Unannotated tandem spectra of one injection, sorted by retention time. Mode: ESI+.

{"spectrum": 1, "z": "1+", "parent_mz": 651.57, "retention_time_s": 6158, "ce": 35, "ions": [[245.187,29],[311.128,77],[325.221,29],[332.975,50],[351.273,359],[369.380,327],[435.676,35],[494.128,31],[527.523,28],[558.046,36],[577.677,999],[578.738,30],[595.039,247],[602.108,31],[614.839,56],[617.480,61],[623.415,45],[633.418,117]]}

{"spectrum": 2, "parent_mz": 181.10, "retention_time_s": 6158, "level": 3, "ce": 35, "ions": [[82.858,999],[176.808,420]]}

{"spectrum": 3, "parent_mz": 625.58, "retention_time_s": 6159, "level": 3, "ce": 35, "ions": [[371.351,52],[373.311,999],[390.265,41],[390.988,186],[414.543,74]]}

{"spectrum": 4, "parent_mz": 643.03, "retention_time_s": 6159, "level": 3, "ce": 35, "ions": [[193.517,999],[594.332,691]]}

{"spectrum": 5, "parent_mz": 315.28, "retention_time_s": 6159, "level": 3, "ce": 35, "ions": [[106.760,189],[133.303,183],[135.004,206],[144.951,305],[146.980,199],[148.990,162],[151.227,171],[160.929,999],[162.993,916],[175.134,889],[177.209,461],[187.036,304],[191.246,348],[201.282,693],[253.359,226],[269.220,519],[287.311,918],[297.211,855]]}

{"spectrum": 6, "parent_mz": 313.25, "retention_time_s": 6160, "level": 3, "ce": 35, "ions": [[135.090,302],[157.120,197],[161.034,667],[173.047,450],[183.143,175],[185.067,219],[187.037,444],[197.141,165],[199.098,190],[201.180,784],[213.188,393],[215.207,253],[225.154,533],[227.288,185],[265.146,223],[267.249,247],[285.205,310],[295.120,999]]}

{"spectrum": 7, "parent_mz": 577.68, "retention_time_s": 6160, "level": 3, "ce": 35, "ions": [[207.107,74],[309.653,129],[325.151,999],[325.769,32],[355.888,24]]}

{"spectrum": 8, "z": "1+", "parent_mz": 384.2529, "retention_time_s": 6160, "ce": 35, "ions": [[134.970,74],[156.970,21],[161.072,25],[162.998,22],[175.103,46],[185.028,38],[211.118,26],[225.085,45],[262.197,97],[266.938,20],[269.247,22],[285.194,30],[287.119,45],[295.290,24],[297.330,34],[313.274,502],[315.202,999],[354.361,46]]}

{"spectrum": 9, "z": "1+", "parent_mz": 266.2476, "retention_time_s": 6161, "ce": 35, "ions": [[79.007,26],[81.015,27],[82.972,142],[86.015,999],[91.113,65],[92.971,97],[96.969,233],[106.929,56],[109.040,30],[111.992,69],[120.911,225],[140.040,80],[162.846,23],[168.068,43],[181.063,220],[224.206,81],[248.105,25]]}

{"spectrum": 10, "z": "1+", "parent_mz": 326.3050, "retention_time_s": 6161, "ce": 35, "ions": [[247.246,140],[265.253,74],[309.335,999]]}

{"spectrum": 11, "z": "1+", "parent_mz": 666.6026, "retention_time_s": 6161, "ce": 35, "ions": [[209.024,51],[286.017,41],[295.301,61],[308.385,96],[309.033,48],[327.088,88],[328.238,199],[350.423,61],[419.374,63],[498.262,91],[554.580,111],[568.389,41],[581.529,54],[599.438,158],[635.357,77],[647.641,150],[648.626,999],[649.626,108]]}

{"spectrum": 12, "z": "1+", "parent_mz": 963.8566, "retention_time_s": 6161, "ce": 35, "ions": [[373.251,62],[625.577,999],[642.948,192],[665.926,63],[889.960,83],[923.335,20]]}

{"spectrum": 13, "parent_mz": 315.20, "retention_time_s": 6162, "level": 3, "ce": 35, "ions": [[96.995,473],[132.982,252],[135.048,667],[147.073,530],[149.096,499],[151.204,240],[160.998,555],[175.015,999],[177.196,450],[183.207,273],[190.810,283],[195.412,272],[198.889,375],[217.299,714],[227.052,359],[231.452,341],[287.256,683],[297.242,472]]}

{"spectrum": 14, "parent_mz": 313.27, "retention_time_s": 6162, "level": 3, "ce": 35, "ions": [[144.995,193],[156.975,330],[161.105,999],[173.062,218],[175.114,263],[182.853,298],[185.184,171],[186.985,268],[199.224,126],[201.062,544],[211.068,155],[212.868,202],[222.985,123],[225.066,455],[237.004,160],[265.098,196],[285.071,252],[295.377,346]]}

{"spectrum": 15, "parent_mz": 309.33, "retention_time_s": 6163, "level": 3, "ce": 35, "ions": [[91.063,684],[94.979,602],[97.110,466],[106.978,262],[118.594,114],[135.518,104],[148.899,145],[151.023,465],[161.068,461],[171.121,419],[195.353,356],[213.157,367],[221.285,687],[231.364,206],[247.129,999]]}

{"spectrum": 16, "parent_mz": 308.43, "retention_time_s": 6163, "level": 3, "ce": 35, "ions": [[93.133,172],[98.052,999],[99.052,218],[111.143,545],[111.965,99],[139.030,89],[149.101,80],[163.015,172],[168.127,990],[209.937,126],[212.596,108],[224.480,302],[226.326,409],[290.428,271],[291.432,142]]}

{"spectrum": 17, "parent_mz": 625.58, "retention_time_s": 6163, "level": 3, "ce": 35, "ions": [[371.132,192],[373.223,999],[391.122,186],[413.829,53]]}

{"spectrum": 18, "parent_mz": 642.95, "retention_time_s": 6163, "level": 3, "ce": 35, "ions": [[298.155,999]]}

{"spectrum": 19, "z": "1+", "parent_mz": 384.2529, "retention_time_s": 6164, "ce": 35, "ions": [[135.013,125],[147.023,23],[148.927,27],[161.076,31],[163.098,23],[173.005,24],[174.987,50],[185.060,21],[187.121,23],[197.061,23],[213.046,22],[262.206,123],[285.229,29],[287.343,44],[295.208,42],[313.169,462],[315.204,999],[354.392,53]]}

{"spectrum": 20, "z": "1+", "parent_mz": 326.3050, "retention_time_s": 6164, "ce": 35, "ions": [[135.152,22],[149.045,24],[256.309,22],[265.311,140],[308.363,999]]}

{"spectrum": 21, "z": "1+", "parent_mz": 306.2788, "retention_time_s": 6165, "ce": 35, "ions": [[94.983,480],[108.981,452],[110.876,271],[121.079,715],[122.967,609],[132.978,245],[135.069,280],[137.061,245],[149.134,442],[159.188,287],[165.169,214],[166.144,367],[205.245,668],[222.243,274],[233.154,999],[238.300,249],[288.300,337],[289.140,489]]}

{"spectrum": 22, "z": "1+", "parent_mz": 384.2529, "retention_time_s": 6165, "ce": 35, "ions": [[135.012,119],[146.902,33],[161.087,34],[163.107,28],[175.133,35],[185.237,35],[189.139,24],[213.128,50],[262.189,108],[263.248,58],[285.275,33],[295.249,66],[297.322,31],[313.223,448],[315.248,999],[316.231,617],[354.327,58],[355.387,56]]}

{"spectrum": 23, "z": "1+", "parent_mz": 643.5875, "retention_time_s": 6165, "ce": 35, "ions": [[409.466,68],[429.286,68],[463.153,194],[535.369,66],[558.125,189],[573.607,126],[576.867,110],[583.653,80],[585.454,66],[589.334,100],[594.407,91],[597.396,154],[599.393,92],[607.378,354],[616.701,65],[622.994,89],[625.485,999],[626.540,123]]}

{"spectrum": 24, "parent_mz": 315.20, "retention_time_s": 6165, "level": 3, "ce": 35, "ions": [[122.848,180],[133.095,228],[135.006,778],[147.059,422],[149.030,266],[161.049,236],[162.981,204],[172.990,190],[175.090,999],[187.093,252],[189.022,296],[201.073,218],[219.286,141],[259.205,170],[269.353,212],[285.382,133],[287.278,657],[297.300,490]]}

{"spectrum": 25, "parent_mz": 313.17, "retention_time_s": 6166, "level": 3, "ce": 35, "ions": [[157.096,269],[161.060,891],[175.342,181],[185.144,760],[187.035,267],[190.748,233],[197.215,279],[199.174,261],[201.135,999],[211.123,482],[213.269,155],[224.967,442],[227.276,150],[229.173,380],[243.044,325],[283.352,684],[285.470,670],[295.197,707]]}

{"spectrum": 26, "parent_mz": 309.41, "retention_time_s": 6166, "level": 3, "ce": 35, "ions": [[97.063,436],[111.030,228],[119.122,372],[121.076,681],[125.132,257],[134.957,999],[136.646,475],[149.109,416],[151.213,407],[165.148,727],[175.248,346],[179.073,614],[189.228,479],[191.306,478],[227.401,240],[241.440,260],[247.241,806],[273.394,797]]}

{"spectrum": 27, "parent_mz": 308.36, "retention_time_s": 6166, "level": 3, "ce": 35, "ions": [[96.860,330],[97.949,260],[111.815,67],[126.065,264],[137.169,733],[137.971,380],[149.161,151],[154.166,106],[167.101,321],[189.212,543],[210.307,265],[224.547,999],[238.403,511],[252.172,441],[262.371,283],[264.739,229],[266.395,272],[291.321,944]]}

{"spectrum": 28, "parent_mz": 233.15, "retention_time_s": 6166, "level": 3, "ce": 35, "ions": [[121.005,650],[149.237,999],[173.101,300],[215.417,237]]}

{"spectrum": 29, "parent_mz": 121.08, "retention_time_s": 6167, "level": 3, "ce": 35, "ions": [[92.806,999]]}

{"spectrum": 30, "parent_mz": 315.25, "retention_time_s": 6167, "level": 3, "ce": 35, "ions": [[132.933,434],[135.004,988],[147.062,455],[148.994,503],[157.015,327],[161.066,728],[163.130,288],[172.981,356],[175.066,933],[177.035,362],[185.048,383],[187.101,276],[189.056,286],[213.153,269],[215.205,321],[227.213,288],[287.266,858],[297.299,999]]}

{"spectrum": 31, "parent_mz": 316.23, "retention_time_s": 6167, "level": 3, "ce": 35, "ions": [[133.008,614],[133.955,261],[135.067,495],[135.911,526],[146.917,377],[149.064,473],[151.257,284],[158.055,545],[161.052,360],[175.155,380],[176.021,990],[177.968,282],[188.103,263],[190.022,392],[200.338,540],[258.189,579],[288.384,420],[298.352,999]]}

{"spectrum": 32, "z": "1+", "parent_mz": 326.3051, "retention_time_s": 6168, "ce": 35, "ions": [[111.006,122],[121.077,60],[129.908,27],[148.982,76],[150.857,61],[160.952,65],[165.030,160],[172.093,91],[181.218,22],[186.131,59],[228.202,41],[247.258,999],[249.026,39],[254.737,98],[265.289,374],[282.984,21],[284.221,26],[310.290,45]]}

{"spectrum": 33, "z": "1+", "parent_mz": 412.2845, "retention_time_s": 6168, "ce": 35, "ions": [[175.038,27],[285.178,28],[295.185,21],[311.281,266],[313.238,119],[321.308,79],[339.277,999],[341.353,71]]}

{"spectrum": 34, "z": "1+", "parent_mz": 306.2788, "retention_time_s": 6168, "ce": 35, "ions": [[95.004,218],[109.056,262],[110.866,187],[120.953,322],[123.059,416],[125.043,180],[135.033,519],[137.051,384],[141.966,204],[148.913,166],[151.045,175],[163.196,198],[165.047,128],[191.051,189],[205.115,999],[207.191,172],[215.212,260],[233.254,377]]}

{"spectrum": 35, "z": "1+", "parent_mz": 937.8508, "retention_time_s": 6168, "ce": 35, "ions": [[373.394,94],[417.345,66],[429.341,79],[431.296,27],[624.997,56],[625.615,999],[642.888,330],[666.026,47],[681.428,33],[863.778,201],[919.945,27]]}

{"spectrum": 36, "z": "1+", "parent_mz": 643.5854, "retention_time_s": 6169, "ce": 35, "ions": [[355.129,62],[358.380,61],[375.333,57],[434.152,55],[467.423,70],[471.380,75],[505.494,57],[532.696,54],[550.349,103],[558.290,82],[560.704,56],[570.333,188],[573.397,64],[594.468,124],[611.345,74],[612.306,104],[625.424,999],[626.531,623]]}

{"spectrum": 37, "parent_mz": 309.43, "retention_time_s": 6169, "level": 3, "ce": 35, "ions": [[95.013,78],[99.069,77],[111.076,112],[121.209,86],[133.053,349],[135.064,482],[139.291,146],[147.071,81],[149.280,131],[151.052,185],[155.074,112],[160.891,145],[163.370,112],[165.235,77],[217.491,139],[227.176,345],[247.248,999],[265.444,154]]}

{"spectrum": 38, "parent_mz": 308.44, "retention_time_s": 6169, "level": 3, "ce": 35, "ions": [[97.951,403],[107.018,486],[121.114,132],[126.099,50],[142.145,284],[146.886,141],[167.917,212],[210.151,160],[224.410,342],[226.166,228],[244.533,102],[280.453,999],[290.308,65],[291.470,179]]}

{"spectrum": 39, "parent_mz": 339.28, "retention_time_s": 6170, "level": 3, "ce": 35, "ions": [[148.939,156],[160.908,123],[185.044,144],[187.077,202],[198.981,196],[201.004,205],[211.069,314],[213.117,274],[221.111,84],[225.214,223],[227.116,160],[241.183,148],[251.215,168],[279.036,98],[293.259,110],[309.319,97],[311.215,999],[321.297,408]]}

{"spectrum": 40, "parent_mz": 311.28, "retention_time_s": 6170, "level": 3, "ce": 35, "ions": [[131.222,308],[132.998,115],[134.855,602],[141.032,136],[156.899,171],[160.853,290],[170.899,135],[172.937,735],[175.099,159],[185.045,779],[187.055,999],[201.106,773],[203.160,118],[213.371,408],[215.167,877],[227.283,156],[229.027,338],[281.399,184]]}

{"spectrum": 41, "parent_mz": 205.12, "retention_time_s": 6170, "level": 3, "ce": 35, "ions": [[66.752,70],[107.088,427],[108.984,291],[110.055,85],[120.994,999],[134.701,238]]}

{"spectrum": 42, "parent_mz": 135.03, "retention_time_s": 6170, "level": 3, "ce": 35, "ions": [[54.995,147],[79.195,219],[80.923,197],[106.990,999],[117.033,268]]}

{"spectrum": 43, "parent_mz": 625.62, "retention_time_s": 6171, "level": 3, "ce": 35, "ions": [[188.821,35],[371.360,41],[373.313,999],[391.017,375],[414.344,73]]}

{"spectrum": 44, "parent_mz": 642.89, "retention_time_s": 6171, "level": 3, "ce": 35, "ions": [[435.051,999]]}

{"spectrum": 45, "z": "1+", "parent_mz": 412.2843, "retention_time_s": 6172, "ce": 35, "ions": [[135.009,32],[161.017,20],[174.995,53],[290.343,33],[297.288,24],[309.384,32],[311.213,283],[313.290,124],[321.235,49],[339.194,999],[341.397,106]]}

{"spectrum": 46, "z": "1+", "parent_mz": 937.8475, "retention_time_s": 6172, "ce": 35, "ions": [[373.360,53],[417.214,22],[429.308,28],[625.541,999],[643.070,189],[666.052,48],[863.880,95],[919.668,29]]}

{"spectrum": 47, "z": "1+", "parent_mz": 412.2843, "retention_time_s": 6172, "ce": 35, "ions": [[134.974,26],[149.009,24],[175.104,60],[200.951,36],[213.134,40],[277.271,23],[286.235,72],[311.303,147],[312.241,278],[313.274,99],[314.318,96],[322.190,38],[339.229,561],[340.254,999],[341.409,36],[342.144,72],[367.359,31],[395.457,67]]}

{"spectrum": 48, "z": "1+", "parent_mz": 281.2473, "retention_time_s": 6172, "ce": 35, "ions": [[169.034,21],[171.025,25],[182.995,34],[185.081,27],[197.164,23],[199.142,21],[211.111,50],[221.096,29],[224.966,37],[245.266,140],[263.144,999]]}

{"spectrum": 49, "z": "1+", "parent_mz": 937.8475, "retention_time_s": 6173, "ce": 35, "ions": [[373.266,117],[374.187,26],[417.084,69],[418.377,25],[429.366,91],[430.356,72],[431.103,35],[625.526,850],[626.554,999],[642.271,42],[643.152,211],[644.174,174],[665.945,40],[667.130,58],[864.031,83],[864.890,228],[920.491,23],[921.326,23]]}

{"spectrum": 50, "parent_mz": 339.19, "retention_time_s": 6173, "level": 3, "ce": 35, "ions": [[148.931,116],[161.040,293],[173.000,270],[174.895,111],[187.083,88],[189.074,131],[199.186,80],[201.149,109],[211.022,136],[213.117,244],[215.225,163],[224.941,127],[227.065,138],[229.128,86],[239.217,129],[297.241,76],[311.264,999],[321.255,786]]}

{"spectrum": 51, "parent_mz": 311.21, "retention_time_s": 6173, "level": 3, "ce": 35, "ions": [[134.971,132],[157.112,159],[161.005,182],[169.261,88],[171.094,173],[185.063,999],[187.108,495],[197.339,79],[199.084,293],[201.138,601],[205.050,131],[214.924,822],[227.281,92],[229.057,169],[243.315,111],[265.128,89],[281.325,357],[293.182,110]]}

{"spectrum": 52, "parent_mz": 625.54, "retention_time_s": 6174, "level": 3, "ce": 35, "ions": [[373.241,999],[391.022,192],[407.113,31],[414.196,93]]}

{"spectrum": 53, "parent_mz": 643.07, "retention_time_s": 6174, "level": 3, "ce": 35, "ions": [[214.281,524],[625.742,999]]}

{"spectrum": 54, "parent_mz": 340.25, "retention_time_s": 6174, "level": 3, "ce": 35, "ions": [[161.101,215],[173.169,220],[185.961,232],[187.179,166],[199.050,223],[212.063,252],[213.082,317],[214.154,306],[217.947,156],[225.427,186],[226.195,158],[227.105,165],[228.192,172],[252.051,155],[294.347,216],[310.139,157],[312.371,999],[322.280,913]]}

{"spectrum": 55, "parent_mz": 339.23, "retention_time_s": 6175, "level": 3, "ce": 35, "ions": [[103.086,129],[151.340,166],[155.927,125],[175.353,592],[181.039,684],[187.171,287],[211.787,192],[214.931,305],[225.291,700],[235.033,263],[240.897,271],[263.003,271],[291.504,691],[309.393,79],[311.418,999],[321.072,909]]}

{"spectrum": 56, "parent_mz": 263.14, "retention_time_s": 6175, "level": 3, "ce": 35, "ions": [[106.756,33],[134.955,39],[149.106,26],[151.164,22],[161.136,23],[164.973,24],[175.142,52],[176.948,26],[181.499,20],[189.250,68],[203.143,40],[219.024,30],[245.257,999]]}

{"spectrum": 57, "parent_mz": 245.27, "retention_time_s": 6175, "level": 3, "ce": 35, "ions": [[94.787,30],[119.107,158],[121.174,187],[133.033,350],[137.007,133],[147.048,289],[149.325,92],[160.982,171],[163.087,253],[174.961,298],[175.968,92],[177.246,25],[181.830,48],[189.061,999],[203.282,118],[217.279,49]]}

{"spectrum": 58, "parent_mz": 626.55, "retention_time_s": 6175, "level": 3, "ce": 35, "ions": [[371.126,70],[373.270,999],[374.273,717],[389.511,84],[390.831,268],[392.063,190],[393.237,46],[406.515,24],[415.024,67]]}

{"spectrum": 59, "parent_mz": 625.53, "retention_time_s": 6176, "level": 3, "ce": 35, "ions": [[200.199,70],[355.478,82],[373.300,999],[391.015,673]]}

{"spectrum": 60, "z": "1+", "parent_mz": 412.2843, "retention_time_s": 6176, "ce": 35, "ions": [[134.970,29],[149.019,22],[175.015,28],[189.142,20],[285.284,24],[290.341,25],[311.344,269],[313.245,93],[321.309,38],[339.242,999],[341.293,66]]}

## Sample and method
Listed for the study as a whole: food metagenome, blank sample
Instrument: LTQ-FT (Thermo Fisher Scientific)
Run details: food: Pork sausage Vienna; organism: food metagenome
Project: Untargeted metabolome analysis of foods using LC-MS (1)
